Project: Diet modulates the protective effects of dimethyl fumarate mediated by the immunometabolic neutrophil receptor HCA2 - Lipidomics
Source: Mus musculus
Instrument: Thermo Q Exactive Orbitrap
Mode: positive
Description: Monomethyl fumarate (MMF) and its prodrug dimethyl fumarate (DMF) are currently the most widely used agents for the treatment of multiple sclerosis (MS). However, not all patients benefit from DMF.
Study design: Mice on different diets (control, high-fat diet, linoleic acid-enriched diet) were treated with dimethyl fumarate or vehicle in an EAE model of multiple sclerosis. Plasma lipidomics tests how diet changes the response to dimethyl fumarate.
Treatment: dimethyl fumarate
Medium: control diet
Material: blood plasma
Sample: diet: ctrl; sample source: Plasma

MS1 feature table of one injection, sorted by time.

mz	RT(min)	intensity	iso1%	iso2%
825.182	2.60	1.3e6	-	-
1604.981	2.64	8.0e6	108	65
1559.000	2.64	5.5e6	-	-
1066.995	2.64	2.1e6	-	-
892.304	2.64	2.1e6	52	-
1025.650	2.64	1.8e6	-	-
1001.652	2.69	8.3e6	-	-
1077.622	2.69	4.9e6	-	-
810.505	2.69	1.8e6	-	-
478.290	2.74	6.4e6	-	-
558.292	2.74	5.6e6	-	-
937.085	2.74	2.0e6	-	-
914.820	2.78	1.9e6	-	-
882.052	2.78	1.7e6	-	-
993.282	2.78	1.3e6	-	-
833.021	2.78	1.1e6	-	-
508.336	2.83	8.3e6	28	-
778.489	2.83	4.3e6	48	-
767.233	2.83	4.3e6	-	-
800.253	2.83	3.2e6	-	-
778.239	2.83	3.2e6	64	-
833.522	2.83	2.3e6	-	-
892.807	2.83	2.2e6	-	-
822.264	2.83	2.1e6	-	-
904.564	2.83	1.7e6	-	-
1075.670	2.83	1.6e6	-	-
902.806	2.83	1.3e6	-	-
815.510	2.83	1.3e6	-	-
789.497	2.88	3.3e6	-	-
744.969	2.88	3.3e6	106	-
811.258	2.88	2.8e6	-	-
800.002	2.88	2.4e6	102	-
788.995	2.88	1.8e6	72	-
978.272	2.88	1.7e6	-	-
833.270	2.88	1.7e6	-	-
891.227	2.88	1.4e6	-	-
1111.354	2.88	1.4e6	-	-
860.039	2.88	1.3e6	-	-
1022.968	2.88	1.1e6	-	-
400.339	2.92	7.0e6	-	-
534.292	2.92	5.0e6	-	-
723.207	2.92	4.8e6	36	-
722.956	2.92	3.5e6	122	-
766.983	2.92	3.3e6	-	-
842.206	2.92	3.2e6	-	-
987.282	2.92	3.1e6	160	-
690.438	2.92	2.9e6	-	-
849.529	2.92	2.8e6	106	-
777.987	2.92	2.8e6	75	-
755.975	2.92	2.4e6	-	-
974.283	2.92	2.2e6	-	-
1016.965	2.92	2.0e6	95	-
905.568	2.92	2.0e6	-	-
908.566	2.92	1.9e6	-	-
935.595	2.92	1.9e6	86	-
1091.695	2.92	1.9e6	-	-
701.696	2.92	1.8e6	-	-
811.008	2.92	1.8e6	-	-
629.742	2.92	1.7e6	-	-
1082.636	2.92	1.7e6	-	-
1031.634	2.92	1.7e6	113	-
864.205	2.92	1.5e6	179	-
785.489	2.92	1.5e6	-	-
957.608	2.92	1.4e6	-	-
674.437	2.92	1.1e6	-	-
865.541	2.92	1.0e6	-	-
964.602	2.92	9.0e5	-	-
913.905	2.96	9.4e6	161	-
928.580	2.96	9.3e6	128	-
943.256	2.96	8.8e6	140	-
840.528	2.96	8.5e6	120	-
957.931	2.96	6.8e6	121	-
767.485	2.96	6.6e6	41	-
745.220	2.96	5.9e6	41	-
734.213	2.96	5.5e6	46	-
789.245	2.96	5.1e6	39	-
972.606	2.96	5.1e6	127	-
734.465	2.96	4.9e6	52	-
756.478	2.96	4.8e6	-	-
756.226	2.96	4.5e6	39	-
701.194	2.96	4.3e6	-	-
712.201	2.96	3.9e6	68	-
891.571	2.96	3.8e6	79	-
856.881	2.96	3.5e6	-	-
711.950	2.96	3.1e6	119	-
869.559	2.96	2.9e6	116	-
644.417	2.96	2.9e6	68	-
959.943	2.96	2.5e6	-	-
679.181	2.96	2.4e6	-	-
857.552	2.96	2.1e6	-	-
893.892	2.96	2.1e6	-	-
988.623	2.96	2.0e6	-	-
861.207	2.96	1.8e6	156	-
835.523	2.96	1.8e6	-	-
875.881	2.96	1.7e6	147	-
797.505	2.96	1.7e6	-	-
920.243	2.96	1.7e6	85	-
678.930	2.96	1.6e6	-	-
768.240	2.96	1.6e6	-	-
615.067	2.96	1.5e6	-	-
